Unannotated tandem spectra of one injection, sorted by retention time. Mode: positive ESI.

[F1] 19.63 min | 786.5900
184.0843 100
185.0507 19
186.0591 3

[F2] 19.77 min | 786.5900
184.0518 100
185.0388 18
186.0649 5
786.5913 6

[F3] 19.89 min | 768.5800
184.0774 100
185.0592 24
186.0247 7
527.3337 7
528.3329 4
709.5741 7

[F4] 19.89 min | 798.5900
184.0910 100
185.0540 20
186.0398 4
673.6687 4
674.6038 5
754.6017 4

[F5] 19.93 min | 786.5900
184.0791 100
185.0566 19
186.0427 4
743.5416 8
786.5955 15

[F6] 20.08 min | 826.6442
184.0450 4
369.4294 3
381.1608 3
406.4838 3
462.3803 7
464.3981 10
484.1134 2
490.9538 3
533.6526 2
539.8968 2
586.5120 2
593.4669 2
638.3980 4
641.7153 5
643.5634 8
648.2852 2
684.0583 7
685.3822 3
720.8867 2
764.7141 6
766.8751 12
767.5680 53
768.6705 40
773.5803 5
777.6494 3
790.5624 9
791.5261 3
794.6346 4
796.9423 6
797.8215 4
804.7132 3
806.8347 4
807.9409 4
808.7319 9
809.8111 5
826.6526 100

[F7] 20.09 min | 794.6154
184.0697 52
611.5070 14
735.4905 100

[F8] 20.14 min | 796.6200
184.1141 100
185.0245 15
612.6318 4
735.7507 3
736.6438 27
737.6035 8

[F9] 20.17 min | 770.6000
184.0492 100
185.0292 21
186.0368 6

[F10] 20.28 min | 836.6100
184.0654 100
185.0450 19
186.1117 6
777.5372 3

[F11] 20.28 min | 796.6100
184.0826 100
185.0589 18
186.0370 3

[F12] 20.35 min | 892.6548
760.6817 6
761.6618 29
833.5730 6
834.7040 100
874.8527 4

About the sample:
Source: Homo sapiens
Acquired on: LTQ Velos ETD
Material: blood plasma
Clinical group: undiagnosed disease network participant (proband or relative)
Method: LC-MS/MS lipidomics positive mode
Study: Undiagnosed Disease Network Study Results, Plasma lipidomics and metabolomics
